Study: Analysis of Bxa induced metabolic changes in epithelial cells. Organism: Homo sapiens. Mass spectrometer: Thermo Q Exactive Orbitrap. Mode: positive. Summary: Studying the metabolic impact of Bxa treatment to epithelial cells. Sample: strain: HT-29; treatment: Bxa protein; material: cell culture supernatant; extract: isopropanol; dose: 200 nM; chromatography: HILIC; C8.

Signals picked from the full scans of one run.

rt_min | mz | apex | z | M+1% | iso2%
3.43 | 176.078 | 3.8e4 | - | - | -
3.43 | 211.189 | 1.1e5 | - | - | -
3.44 | 158.081 | 2.1e4 | - | - | -
3.44 | 196.170 | 1.9e5 | - | - | -
3.44 | 159.051 | 9.0e4 | 1 | 7 | -
3.45 | 137.046 | 1.7e5 | - | - | -
3.45 | 115.050 | 3.9e4 | - | - | -
3.45 | 209.153 | 3.0e4 | - | - | -
3.45 | 147.931 | 2.4e4 | - | - | -
3.46 | 149.931 | 1.9e4 | - | - | -
3.46 | 211.071 | 3.9e4 | - | - | -
3.46 | 664.058 | 1.8e4 | - | - | -
3.47 | 196.170 | 1.9e5 | - | - | -
3.48 | 192.052 | 1.1e5 | - | - | -
3.50 | 247.093 | 4.3e4 | - | - | -
3.50 | 252.081 | 3.4e4 | - | - | -
3.50 | 310.148 | 2.9e4 | - | - | -
3.51 | 335.106 | 3.7e4 | - | - | -
3.51 | 414.122 | 3.4e4 | - | - | -
3.51 | 413.125 | 3.1e4 | - | - | -
3.52 | 211.189 | 1.6e5 | 1 | 9 | -
3.53 | 137.046 | 2.0e5 | - | - | -
3.54 | 153.041 | 1.3e5 | - | - | -
3.56 | 123.052 | 6.0e4 | - | - | -
3.56 | 210.114 | 4.2e4 | - | - | -
3.56 | 193.088 | 3.3e4 | - | - | -
3.59 | 80.049 | 5.1e4 | - | - | -
3.61 | 153.041 | 1.4e5 | - | - | -
3.61 | 124.052 | 8.8e4 | - | - | -
3.62 | 314.088 | 7.1e4 | - | - | -
3.62 | 285.083 | 6.0e4 | - | - | -
3.62 | 114.091 | 1.2e5 | - | - | -
3.62 | 208.099 | 3.5e4 | - | - | -
3.62 | 125.062 | 2.1e4 | - | - | -
3.67 | 313.092 | 4.2e4 | - | - | -
3.74 | 296.115 | 7.3e4 | - | - | -
3.74 | 209.138 | 4.8e4 | - | - | -
3.77 | 483.409 | 3.3e4 | - | - | -
3.78 | 89.060 | 5.6e4 | - | - | -
3.78 | 173.078 | 8.1e4 | - | - | -
3.78 | 133.086 | 2.5e4 | - | - | -
3.79 | 687.216 | 1.3e5 | 1 | 37 | -
3.79 | 192.052 | 9.1e4 | - | - | -
3.79 | 168.123 | 6.3e4 | - | - | -
3.79 | 313.105 | 3.5e4 | 1 | 21 | -
3.80 | 669.205 | 2.4e4 | 1 | 37 | -
3.82 | 196.170 | 1.8e5 | - | - | -
3.82 | 184.986 | 2.2e4 | - | - | -
3.83 | 89.060 | 5.4e4 | - | - | -
3.85 | 250.094 | 2.0e4 | - | - | -
3.86 | 203.081 | 1.1e5 | - | - | -
3.89 | 192.052 | 9.5e4 | - | - | -
3.89 | 121.040 | 2.2e4 | - | - | -
3.90 | 482.406 | 1.1e5 | - | - | -
3.90 | 181.038 | 8.1e4 | - | - | -
3.90 | 496.421 | 4.3e4 | - | - | -
3.90 | 369.112 | 3.9e4 | - | - | -
3.90 | 530.187 | 2.6e4 | - | - | -
3.90 | 355.113 | 2.0e4 | - | - | -
3.91 | 146.060 | 3.0e4 | - | - | -
3.92 | 607.061 | 7.4e4 | - | - | -
3.92 | 664.058 | 2.0e4 | - | - | -
3.93 | 468.390 | 6.0e4 | - | - | -
3.93 | 530.176 | 2.6e4 | - | - | -
3.94 | 545.207 | 2.3e4 | - | - | -
3.94 | 611.055 | 2.0e4 | - | - | -
3.95 | 139.050 | 2.2e4 | - | - | -
3.96 | 124.087 | 4.8e4 | - | - | -
3.97 | 354.120 | 7.9e4 | - | - | -
3.97 | 418.554 | 4.0e4 | - | - | -
3.98 | 432.311 | 6.8e4 | 1 | 32 | -
3.98 | 192.052 | 7.4e4 | - | - | -
3.98 | 166.097 | 2.5e4 | - | - | -
3.99 | 414.301 | 4.8e4 | - | - | -
3.99 | 163.133 | 7.8e4 | - | - | -
3.99 | 540.448 | 4.3e4 | - | - | -
4.01 | 450.322 | 6.4e4 | 1 | 29 | -
4.01 | 544.175 | 5.3e4 | - | - | -
4.01 | 662.061 | 3.8e4 | - | - | -
4.02 | 391.054 | 1.7e5 | - | - | -
4.03 | 526.432 | 1.2e5 | - | - | -
4.03 | 195.123 | 8.7e4 | - | - | -
4.03 | 603.067 | 4.2e4 | - | - | -
4.03 | 392.052 | 3.6e4 | - | - | -
4.03 | 605.064 | 7.4e4 | - | - | -
4.05 | 88.064 | 3.0e4 | - | - | -
4.05 | 609.058 | 5.1e4 | 1 | 20 | -
4.05 | 419.553 | 4.2e4 | - | - | -
4.05 | 656.070 | 2.6e4 | - | - | -
4.06 | 209.056 | 9.1e4 | 1 | 18 | -
4.06 | 158.081 | 5.4e4 | - | - | -
4.07 | 658.067 | 4.9e4 | - | - | -
4.07 | 471.557 | 3.0e4 | - | - | -
4.07 | 608.060 | 2.4e4 | - | - | -
4.07 | 179.045 | 2.2e4 | - | - | -
4.07 | 155.045 | 2.1e4 | - | - | -
4.07 | 660.064 | 4.9e4 | - | - | -
4.07 | 474.553 | 2.0e4 | - | - | -
4.07 | 500.055 | 1.9e4 | - | - | -
4.08 | 420.551 | 2.8e4 | - | - | -
